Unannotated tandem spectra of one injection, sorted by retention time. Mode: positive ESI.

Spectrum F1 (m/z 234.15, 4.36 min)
146.094 (12), 147.930 (5), 173.941 (11), 174.880 (11), 175.944 (5), 187.953 (23), 188.971 (5), 190.140 (4), 191.914 (6), 198.911 (14), 202.000 (6), 205.976 (21), 215.958 (100), 216.911 (55)

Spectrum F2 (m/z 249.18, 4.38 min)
163.982 (25), 166.948 (7), 174.976 (3), 189.093 (5), 202.934 (10), 204.008 (4), 204.990 (17), 206.948 (3), 213.029 (4), 213.905 (6), 216.987 (4), 221.020 (8), 231.008 (100), 231.904 (7)

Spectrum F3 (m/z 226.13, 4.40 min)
133.995 (6), 134.929 (28), 161.982 (6), 165.893 (7), 166.995 (5), 169.946 (22), 179.995 (14), 180.994 (7), 183.982 (19), 190.026 (5), 193.889 (10), 197.930 (11), 207.943 (100), 208.892 (27)

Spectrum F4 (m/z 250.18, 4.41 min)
118.922 (50), 130.031 (8), 131.996 (9), 149.979 (24), 164.951 (6), 189.934 (7), 203.972 (20), 205.040 (4), 206.000 (6), 207.974 (6), 217.934 (6), 222.044 (9), 231.963 (100), 233.034 (11)

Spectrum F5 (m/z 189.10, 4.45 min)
117.959 (8), 119.892 (9), 129.990 (16), 130.972 (35), 132.858 (16), 144.014 (21), 145.932 (43), 146.939 (24), 157.028 (21), 159.049 (7), 160.918 (43), 170.919 (100), 171.938 (26), 173.962 (14)

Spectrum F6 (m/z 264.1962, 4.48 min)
118.907 (18), 126.974 (5), 143.959 (8), 174.955 (6), 203.840 (7), 217.982 (18), 219.926 (9), 222.112 (7), 228.044 (6), 232.017 (6), 236.037 (5), 245.985 (100), 247.011 (10), 249.086 (7)

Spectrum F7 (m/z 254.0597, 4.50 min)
145.906 (15), 146.922 (63), 147.915 (14), 155.840 (94), 159.963 (14), 187.933 (96), 190.037 (35), 193.870 (33), 197.975 (14), 207.998 (13), 222.048 (8), 226.060 (9), 235.972 (100), 236.994 (37)

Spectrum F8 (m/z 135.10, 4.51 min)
72.907 (12), 79.008 (12), 81.080 (9), 93.076 (45), 99.034 (7), 106.932 (100), 116.986 (11), 118.083 (3)

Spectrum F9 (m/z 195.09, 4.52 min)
109.904 (3), 121.037 (4), 124.959 (2), 133.099 (3), 134.981 (8), 137.951 (52), 149.040 (28), 150.062 (5), 150.872 (4), 152.925 (10), 162.911 (6), 166.917 (17), 176.913 (100), 177.975 (6)

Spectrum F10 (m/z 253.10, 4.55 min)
192.920 (6), 194.996 (11), 195.959 (29), 196.967 (5), 207.008 (13), 207.937 (11), 209.086 (8), 209.968 (100), 210.887 (5), 217.020 (5), 221.082 (5), 224.993 (11), 234.994 (75), 236.014 (35)

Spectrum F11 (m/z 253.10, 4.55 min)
69.965 (4), 89.016 (4), 116.008 (4), 144.081 (10), 164.070 (4), 189.100 (4), 196.095 (12), 208.075 (29), 208.135 (3), 210.091 (100), 241.953 (4)

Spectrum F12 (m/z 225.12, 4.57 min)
113.062 (5), 139.049 (3), 150.998 (3), 160.921 (6), 162.884 (4), 165.017 (6), 178.902 (16), 180.963 (11), 183.016 (5), 189.013 (7), 192.939 (9), 196.896 (6), 206.933 (100), 207.907 (9)

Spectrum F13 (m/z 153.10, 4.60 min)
70.917 (5), 80.924 (9), 92.986 (22), 94.977 (7), 96.939 (4), 106.975 (5), 109.085 (7), 110.978 (14), 111.954 (2), 124.923 (100), 135.012 (53), 135.934 (54), 138.048 (9), 139.018 (5)

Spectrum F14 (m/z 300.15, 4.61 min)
200.018 (5), 210.937 (14), 218.084 (9), 238.065 (6), 240.010 (9), 253.969 (16), 255.994 (10), 264.022 (6), 265.045 (9), 267.974 (13), 272.091 (9), 282.017 (100), 282.972 (33), 285.049 (8)

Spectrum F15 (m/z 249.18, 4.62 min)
124.002 (28), 151.093 (5), 159.898 (7), 163.908 (100), 175.056 (8), 176.932 (10), 188.849 (9), 203.023 (31), 204.872 (7), 206.987 (15), 217.144 (9), 220.927 (38), 230.976 (94), 232.006 (17)

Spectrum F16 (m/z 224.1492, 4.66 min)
152.041 (4), 158.039 (5), 165.956 (6), 168.001 (5), 169.979 (11), 179.958 (14), 182.116 (5), 183.979 (14), 193.988 (4), 197.024 (4), 197.968 (9), 207.984 (100), 208.878 (18), 211.024 (21)

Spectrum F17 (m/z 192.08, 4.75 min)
91.920 (19), 117.908 (8), 119.873 (70), 121.967 (10), 145.930 (33), 146.973 (7), 149.025 (4), 150.006 (9), 156.029 (10), 159.898 (7), 163.960 (62), 173.974 (100), 174.875 (33), 177.057 (4)

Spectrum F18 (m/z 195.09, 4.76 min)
110.044 (4), 120.982 (13), 133.025 (5), 135.035 (14), 137.031 (4), 137.951 (51), 139.087 (5), 148.934 (24), 151.000 (14), 152.882 (16), 165.169 (4), 166.943 (16), 176.956 (100), 177.959 (8)

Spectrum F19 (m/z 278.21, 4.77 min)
90.912 (6), 117.037 (7), 118.963 (100), 148.972 (5), 157.947 (75), 160.059 (5), 209.906 (8), 218.006 (10), 232.005 (33), 234.109 (10), 245.979 (6), 250.078 (12), 260.017 (95), 260.949 (14)

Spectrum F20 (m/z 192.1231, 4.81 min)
116.956 (11), 120.872 (4), 122.971 (5), 132.856 (15), 146.944 (19), 148.837 (8), 149.895 (6), 151.075 (21), 160.884 (44), 162.008 (4), 164.883 (49), 174.925 (100), 175.986 (79), 177.973 (5)

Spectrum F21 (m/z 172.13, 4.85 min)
89.946 (3), 92.906 (3), 109.056 (3), 111.907 (5), 126.090 (5), 127.951 (8), 129.974 (100), 153.917 (38), 155.051 (14)

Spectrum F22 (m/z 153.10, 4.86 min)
76.906 (4), 79.077 (5), 83.911 (33), 90.990 (5), 92.996 (16), 94.987 (8), 107.049 (33), 108.939 (24), 110.047 (13), 110.988 (21), 112.004 (10), 124.989 (100), 134.982 (89), 136.016 (19)

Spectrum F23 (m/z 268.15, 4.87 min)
97.919 (18), 115.928 (87), 120.914 (17), 132.929 (11), 158.937 (39), 160.973 (7), 175.968 (17), 176.982 (9), 190.994 (100), 193.948 (14), 218.030 (47), 226.023 (22), 250.031 (20), 250.923 (7)

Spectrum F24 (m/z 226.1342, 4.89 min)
139.986 (4), 152.081 (5), 165.943 (6), 166.962 (8), 169.965 (19), 180.015 (10), 181.913 (5), 183.917 (19), 193.903 (10), 196.885 (5), 197.948 (11), 207.944 (100), 208.912 (23), 210.988 (35)

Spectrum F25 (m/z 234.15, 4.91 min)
83.939 (88), 160.103 (5), 170.034 (6), 173.940 (7), 175.059 (7), 177.933 (5), 188.015 (27), 192.024 (7), 198.014 (5), 198.935 (7), 201.948 (5), 205.999 (17), 216.001 (97), 216.946 (100)

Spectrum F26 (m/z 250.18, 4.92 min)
97.888 (7), 119.847 (35), 160.910 (4), 165.037 (6), 188.078 (5), 189.953 (6), 194.063 (4), 203.960 (28), 206.015 (10), 208.012 (9), 218.085 (6), 222.019 (11), 231.975 (100), 233.058 (8)

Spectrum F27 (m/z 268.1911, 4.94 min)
97.905 (18), 115.912 (85), 120.930 (17), 132.892 (11), 158.963 (39), 160.934 (13), 175.942 (22), 190.920 (100), 193.941 (17), 218.037 (49), 225.972 (28), 236.952 (82), 249.991 (64), 250.936 (46)

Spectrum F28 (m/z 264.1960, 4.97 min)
118.974 (3), 153.913 (2), 176.030 (3), 203.925 (8), 217.990 (18), 218.954 (2), 220.055 (4), 222.086 (4), 231.886 (4), 236.060 (7), 246.010 (100), 246.954 (19)

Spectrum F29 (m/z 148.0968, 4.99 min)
68.907 (4), 85.944 (6), 87.991 (7), 104.975 (100), 107.126 (4), 108.035 (4), 118.119 (6), 118.873 (8), 122.051 (14), 132.040 (42), 132.844 (26), 134.953 (6)

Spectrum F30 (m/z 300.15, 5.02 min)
197.020 (10), 201.966 (35), 210.968 (7), 218.062 (17), 230.094 (11), 253.982 (26), 256.047 (14), 257.952 (7), 264.015 (11), 264.939 (8), 268.003 (18), 272.061 (22), 282.024 (100), 282.898 (41)

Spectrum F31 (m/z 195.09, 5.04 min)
98.872 (5), 124.986 (10), 133.038 (4), 134.963 (97), 137.899 (40), 139.010 (8), 148.923 (22), 152.000 (9), 153.027 (28), 165.017 (27), 165.920 (5), 166.902 (30), 176.934 (100), 177.985 (8)

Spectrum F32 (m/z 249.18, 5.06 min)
161.899 (4), 164.019 (91), 173.075 (4), 175.049 (6), 188.963 (11), 191.987 (6), 192.977 (5), 202.926 (26), 204.900 (10), 207.068 (17), 217.072 (6), 221.002 (16), 230.969 (100), 231.987 (7)

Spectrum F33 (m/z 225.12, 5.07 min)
122.932 (4), 137.100 (3), 147.086 (3), 161.000 (3), 163.066 (8), 164.960 (14), 178.886 (28), 181.058 (5), 183.011 (6), 189.062 (5), 193.029 (14), 196.946 (15), 206.924 (100), 207.881 (16)

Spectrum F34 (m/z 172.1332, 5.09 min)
89.049 (2), 89.881 (3), 93.043 (2), 112.115 (2), 116.023 (3), 125.990 (3), 127.924 (7), 129.936 (100), 139.882 (28), 142.929 (3), 144.050 (4), 153.989 (28), 154.905 (93)

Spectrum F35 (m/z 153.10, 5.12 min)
83.950 (13), 94.971 (14), 97.058 (8), 106.909 (15), 108.962 (18), 110.931 (59), 120.952 (10), 123.989 (7), 124.981 (85), 134.949 (100), 136.038 (5), 138.118 (3), 138.834 (5)

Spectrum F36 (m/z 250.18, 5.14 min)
164.030 (8), 165.028 (10), 178.036 (5), 187.960 (5), 203.956 (55), 205.027 (7), 205.990 (9), 206.924 (5), 207.965 (14), 218.029 (4), 222.137 (16), 231.958 (100), 233.070 (16), 235.112 (5)

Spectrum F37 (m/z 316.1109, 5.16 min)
135.924 (4), 136.954 (3), 148.925 (28), 167.891 (48), 256.048 (4), 269.975 (4), 272.136 (3), 279.953 (4), 281.987 (15), 283.008 (100), 283.964 (7), 298.027 (31), 298.967 (9), 301.022 (3)

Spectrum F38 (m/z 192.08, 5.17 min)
91.002 (3), 106.888 (3), 119.852 (3), 133.000 (3), 133.999 (3), 136.063 (5), 145.899 (8), 148.907 (3), 149.888 (9), 155.958 (9), 159.922 (6), 163.934 (25), 173.981 (100), 174.984 (11)

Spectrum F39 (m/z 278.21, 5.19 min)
118.920 (100), 149.023 (19), 157.925 (53), 159.953 (20), 175.947 (6), 177.992 (7), 202.021 (7), 218.115 (9), 221.045 (7), 231.912 (20), 241.927 (6), 250.053 (18), 259.996 (96), 260.987 (17)

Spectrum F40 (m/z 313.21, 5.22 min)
221.949 (12), 230.975 (5), 243.028 (5), 243.927 (8), 246.951 (4), 248.980 (4), 253.076 (4), 264.075 (4), 265.057 (100), 267.008 (10), 268.921 (4), 285.037 (4), 294.958 (52), 295.946 (7)

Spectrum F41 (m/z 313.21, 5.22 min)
61.972 (12), 107.015 (13), 161.059 (23), 231.136 (39), 253.132 (15), 265.153 (100), 269.016 (15)

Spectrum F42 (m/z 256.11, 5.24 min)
158.865 (10), 164.831 (7), 165.875 (19), 173.927 (8), 183.841 (13), 185.856 (16), 186.895 (13), 192.821 (6), 210.863 (35), 213.931 (7), 219.933 (29), 220.861 (8), 237.973 (100), 238.880 (23)

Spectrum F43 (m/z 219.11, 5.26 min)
158.973 (9), 160.819 (5), 161.941 (89), 163.172 (5), 172.944 (20), 173.938 (58), 174.960 (13), 176.897 (15), 182.941 (5), 189.036 (5), 190.931 (23), 200.973 (100), 201.901 (17), 203.046 (8)

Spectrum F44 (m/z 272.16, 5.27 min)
146.996 (8), 185.890 (8), 198.965 (9), 212.114 (7), 213.021 (7), 226.071 (21), 226.991 (11), 228.058 (8), 229.863 (8), 236.030 (7), 241.882 (12), 244.114 (21), 253.997 (100), 255.002 (21)

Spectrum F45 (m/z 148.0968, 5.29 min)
93.083 (2), 104.883 (100), 106.934 (40), 121.889 (12), 132.031 (26), 132.918 (94)

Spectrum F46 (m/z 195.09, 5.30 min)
120.994 (7), 124.054 (17), 124.992 (45), 132.997 (10), 137.920 (46), 139.024 (13), 148.928 (42), 150.843 (13), 151.969 (28), 152.956 (100), 162.944 (7), 166.906 (57), 176.903 (100), 178.053 (7)

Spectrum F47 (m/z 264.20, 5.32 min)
145.853 (4), 203.964 (5), 207.932 (4), 217.988 (13), 218.953 (6), 220.046 (6), 220.942 (3), 222.007 (7), 227.966 (3), 228.971 (5), 231.906 (5), 236.061 (5), 246.007 (100), 246.959 (26)

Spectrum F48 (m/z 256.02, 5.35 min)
64.906 (10), 81.971 (10), 131.073 (33), 139.030 (39), 166.041 (53), 167.025 (13), 167.050 (50), 171.973 (13), 184.053 (17), 186.980 (23), 210.981 (26), 231.777 (10), 238.099 (100), 248.748 (12)

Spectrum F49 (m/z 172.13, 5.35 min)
73.938 (100), 88.987 (10), 90.077 (5), 98.959 (21), 99.992 (2), 126.164 (4), 127.969 (14), 129.959 (25), 139.917 (75), 143.912 (11), 153.944 (39), 154.924 (53), 157.879 (2)

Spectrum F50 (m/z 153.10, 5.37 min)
68.985 (4), 79.037 (2), 83.968 (13), 92.992 (8), 94.915 (10), 96.912 (4), 109.029 (13), 109.946 (3), 110.977 (19), 124.908 (54), 135.041 (100), 136.010 (18)

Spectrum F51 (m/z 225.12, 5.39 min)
139.103 (7), 152.030 (9), 152.908 (16), 165.009 (8), 167.930 (9), 178.943 (20), 179.990 (9), 180.963 (100), 182.924 (12), 189.084 (9), 193.021 (5), 197.009 (8), 206.941 (81), 207.948 (7)

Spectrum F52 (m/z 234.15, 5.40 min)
145.938 (5), 146.954 (8), 147.964 (7), 159.897 (100), 164.948 (6), 174.055 (9), 175.896 (7), 187.904 (43), 190.031 (7), 192.071 (10), 201.929 (5), 206.021 (23), 215.948 (87), 216.936 (25)

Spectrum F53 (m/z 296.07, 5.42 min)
135.899 (66), 187.949 (60), 188.965 (18), 189.910 (33), 193.911 (43), 197.885 (46), 229.919 (17), 235.913 (63), 249.940 (25), 251.024 (73), 253.013 (17), 254.061 (17), 267.998 (26), 277.965 (100)

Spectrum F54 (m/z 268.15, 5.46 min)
116.033 (6), 190.984 (12), 206.105 (5), 208.068 (8), 218.092 (5), 221.945 (16), 223.012 (7), 224.040 (5), 231.932 (9), 232.998 (8), 236.086 (7), 240.132 (11), 249.980 (100), 250.921 (70)

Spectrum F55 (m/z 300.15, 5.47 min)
138.939 (24), 140.011 (100), 191.000 (67), 191.905 (56), 194.010 (48), 196.916 (39), 197.930 (29), 199.998 (25), 200.918 (40), 201.910 (37), 238.967 (48), 239.961 (46), 281.999 (73), 282.928 (22)

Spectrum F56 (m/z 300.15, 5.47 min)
112.069 (20), 137.079 (17), 138.085 (45), 140.100 (59), 164.112 (8), 166.092 (16), 191.099 (17), 192.107 (43), 194.124 (23), 198.063 (17), 201.041 (42), 202.047 (100), 240.073 (12), 300.149 (10)

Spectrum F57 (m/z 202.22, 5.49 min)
141.974 (100), 145.995 (12), 155.937 (4), 160.069 (8), 170.046 (3), 173.953 (10), 183.996 (33), 185.079 (6), 186.857 (3)

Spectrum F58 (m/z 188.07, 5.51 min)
103.921 (2), 107.060 (3), 109.986 (3), 125.916 (2), 128.064 (3), 132.042 (3), 141.934 (3), 144.893 (4), 145.879 (100), 156.018 (7), 159.965 (37), 169.926 (84), 170.891 (52), 173.076 (2)

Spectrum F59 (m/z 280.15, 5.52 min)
176.042 (3), 179.982 (4), 216.069 (4), 219.961 (11), 224.025 (6), 234.062 (26), 236.080 (10), 237.960 (8), 244.018 (6), 247.909 (16), 251.010 (5), 251.992 (8), 261.994 (100), 263.042 (17)

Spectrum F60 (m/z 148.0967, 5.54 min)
73.039 (13), 74.006 (15), 78.870 (9), 105.002 (100), 107.041 (50), 107.938 (83), 114.083 (2), 122.058 (36), 122.942 (9), 131.914 (55), 132.949 (14)

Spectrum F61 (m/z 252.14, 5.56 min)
116.884 (12), 118.052 (11), 147.905 (4), 174.952 (4), 175.924 (16), 191.958 (7), 194.051 (5), 206.086 (14), 207.942 (5), 210.070 (4), 219.975 (7), 223.964 (8), 234.075 (100), 234.897 (31)

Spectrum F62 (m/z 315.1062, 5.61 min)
111.940 (14), 112.946 (9), 155.957 (44), 156.947 (50), 159.890 (34), 160.872 (29), 217.887 (27), 218.916 (32), 235.008 (4), 248.959 (16), 250.041 (100), 270.016 (6), 297.974 (32), 298.960 (5)

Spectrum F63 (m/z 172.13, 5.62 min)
72.009 (6), 88.041 (5), 88.927 (8), 89.968 (7), 97.940 (8), 111.964 (5), 126.046 (7), 127.920 (16), 129.976 (26), 139.909 (100), 143.980 (22), 153.891 (47), 154.999 (24), 157.094 (3)

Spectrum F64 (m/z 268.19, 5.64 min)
184.025 (8), 203.958 (5), 208.049 (9), 210.026 (8), 222.068 (18), 223.017 (3), 224.027 (4), 225.893 (7), 231.887 (9), 232.977 (8), 235.959 (8), 240.034 (9), 250.029 (93), 250.910 (100)

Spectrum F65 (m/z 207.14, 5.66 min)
72.978 (15), 116.899 (14), 130.926 (37), 132.926 (10), 146.938 (13), 148.964 (7), 150.965 (21), 158.857 (24), 160.965 (27), 162.995 (11), 164.857 (15), 179.017 (14), 188.971 (100), 191.962 (11)

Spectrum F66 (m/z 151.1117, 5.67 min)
81.042 (4), 81.970 (5), 83.016 (7), 84.032 (20), 92.989 (17), 94.914 (26), 106.964 (55), 107.856 (20), 111.065 (30), 123.044 (6), 124.042 (5), 124.892 (62), 134.899 (100), 135.988 (48)

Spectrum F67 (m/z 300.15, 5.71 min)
202.050 (17), 218.037 (8), 228.001 (6), 230.103 (6), 240.057 (8), 253.947 (16), 256.061 (15), 258.042 (7), 264.109 (8), 265.067 (5), 267.996 (9), 271.984 (13), 281.986 (100), 282.929 (19)

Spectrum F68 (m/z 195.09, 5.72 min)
120.960 (12), 133.035 (6), 134.899 (13), 136.988 (5), 137.921 (46), 148.946 (64), 149.995 (5), 150.976 (8), 153.050 (14), 163.014 (8), 167.012 (23), 176.947 (100), 177.849 (5), 179.955 (9)

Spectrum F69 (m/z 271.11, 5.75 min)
180.081 (100), 181.087 (3), 182.096 (25), 210.091 (63), 236.070 (3)

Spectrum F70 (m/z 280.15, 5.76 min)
154.895 (13), 219.916 (7), 221.075 (7), 224.002 (5), 233.992 (16), 234.992 (9), 236.096 (6), 243.953 (8), 247.975 (9), 249.013 (7), 250.995 (25), 252.009 (13), 262.015 (100), 262.993 (58)

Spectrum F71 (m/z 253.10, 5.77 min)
174.949 (2), 188.964 (3), 192.956 (4), 197.033 (5), 206.918 (7), 207.938 (2), 209.027 (3), 209.964 (56), 211.049 (2), 216.975 (4), 220.949 (5), 225.093 (4), 234.940 (77), 235.912 (100)

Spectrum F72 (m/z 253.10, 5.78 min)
180.081 (100), 181.088 (5), 182.096 (34), 207.065 (2), 210.091 (53), 236.070 (2)

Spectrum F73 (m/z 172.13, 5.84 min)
89.907 (6), 93.969 (2), 97.912 (6), 114.020 (4), 127.978 (7), 128.928 (100), 129.979 (22), 139.880 (45), 141.034 (4), 143.965 (9), 154.005 (36), 154.843 (64)

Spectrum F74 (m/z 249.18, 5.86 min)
161.080 (9), 189.071 (21), 193.004 (7), 202.965 (41), 204.940 (11), 207.056 (16), 212.963 (9), 217.122 (8), 218.061 (9), 219.048 (6), 220.903 (47), 230.948 (100), 232.056 (15), 233.961 (8)

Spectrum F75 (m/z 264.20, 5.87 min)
125.897 (3), 138.872 (5), 174.951 (12), 203.941 (5), 218.009 (11), 219.078 (3), 219.906 (4), 222.012 (6), 231.985 (5), 234.034 (4), 235.960 (3), 245.980 (100), 246.948 (23), 249.009 (12)

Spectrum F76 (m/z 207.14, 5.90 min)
116.898 (32), 119.146 (4), 132.876 (11), 134.966 (14), 137.050 (4), 146.980 (10), 148.886 (24), 150.884 (11), 160.920 (28), 162.958 (7), 164.880 (7), 178.963 (12), 188.868 (100), 191.874 (17)

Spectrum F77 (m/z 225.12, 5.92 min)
146.857 (3), 151.002 (3), 153.065 (3), 154.926 (5), 162.974 (4), 164.963 (14), 178.961 (24), 180.963 (29), 182.063 (4), 182.961 (6), 192.953 (7), 197.001 (13), 206.974 (100), 207.972 (11)

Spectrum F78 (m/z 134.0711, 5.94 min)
76.955 (19), 77.968 (9), 78.967 (70), 105.946 (100)

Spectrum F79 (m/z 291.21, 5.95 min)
150.946 (3), 176.978 (5), 212.031 (5), 233.002 (6), 242.979 (5), 245.022 (4), 247.065 (3), 247.985 (100), 249.007 (4), 260.027 (76), 272.987 (12), 274.021 (2)

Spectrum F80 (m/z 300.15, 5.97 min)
210.993 (15), 228.177 (10), 238.252 (5), 240.005 (10), 242.979 (6), 253.999 (19), 255.070 (7), 256.151 (5), 265.014 (9), 268.134 (6), 271.956 (17), 281.985 (100), 282.998 (25), 284.970 (6)

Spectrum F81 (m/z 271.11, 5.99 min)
185.985 (4), 196.917 (6), 210.033 (5), 210.951 (3), 214.009 (11), 224.997 (7), 225.964 (3), 228.022 (3), 235.076 (4), 239.072 (3), 239.892 (6), 242.989 (8), 252.958 (100), 253.968 (25)

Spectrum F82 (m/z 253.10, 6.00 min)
177.162 (2), 188.970 (4), 192.913 (3), 196.900 (6), 206.978 (8), 207.977 (7), 209.035 (3), 209.931 (43), 211.141 (3), 217.051 (5), 220.938 (5), 225.008 (3), 234.948 (64), 235.949 (100)

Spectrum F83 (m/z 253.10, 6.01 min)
66.077 (2), 91.054 (2), 96.092 (2), 133.102 (2), 179.108 (2), 180.080 (100), 181.089 (4), 182.096 (30), 189.074 (3), 210.091 (44), 236.071 (4)

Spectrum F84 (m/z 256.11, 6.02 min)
212.019 (47), 221.030 (4), 223.911 (3), 238.011 (23), 238.901 (100)

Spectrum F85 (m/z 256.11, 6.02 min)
181.087 (12), 182.093 (100), 184.109 (27), 195.099 (7), 212.104 (52)

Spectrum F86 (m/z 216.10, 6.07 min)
132.880 (100), 142.136 (22), 145.060 (19), 147.919 (14), 160.010 (20), 169.972 (14), 171.932 (22), 173.043 (12), 173.883 (43), 184.041 (12), 187.968 (98), 188.937 (48), 197.927 (76), 198.993 (18)

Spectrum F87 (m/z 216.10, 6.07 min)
59.051 (6), 66.071 (7), 66.076 (7), 108.031 (7), 116.974 (6), 131.050 (9), 133.028 (100), 133.038 (15), 160.039 (29), 160.075 (16), 160.137 (5), 161.905 (7), 164.097 (6), 188.106 (7)

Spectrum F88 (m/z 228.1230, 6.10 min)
132.871 (70), 146.020 (5), 158.079 (10), 173.851 (19), 183.939 (12), 186.043 (4), 186.958 (5), 187.982 (11), 194.015 (6), 197.981 (9), 201.909 (18), 202.894 (20), 211.992 (100), 212.853 (25)

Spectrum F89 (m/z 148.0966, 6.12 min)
73.011 (10), 82.000 (3), 105.027 (65), 106.979 (100), 108.096 (81), 119.851 (73), 122.081 (14), 123.009 (9), 132.090 (28), 133.130 (14)

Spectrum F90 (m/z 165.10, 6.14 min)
91.034 (6), 91.926 (7), 92.964 (23), 95.057 (3), 104.912 (32), 108.895 (4), 118.884 (52), 120.125 (7), 121.881 (4), 122.959 (88), 132.879 (19), 136.969 (30), 146.931 (100), 148.034 (5)

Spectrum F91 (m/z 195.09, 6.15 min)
120.959 (8), 125.076 (16), 130.985 (7), 135.005 (14), 137.030 (6), 137.893 (100), 138.832 (11), 148.896 (25), 151.020 (17), 152.989 (21), 163.018 (6), 166.978 (20), 176.911 (99), 180.039 (11)

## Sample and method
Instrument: LTQ Orbitrap XL
Preparation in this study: LC-HRMS/MS on LTQ Orbitrap XL, positive electrospray ionization mode.
Study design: Non-target screening of polar organic contaminants in Swiss wastewater effluent using high resolution MS/MS.
Sample: method: positive mode, LTQ Orbitrap XL; material: wastewater effluent
Title: Characterising Swiss Wastewater with HR-MS/MS 2014
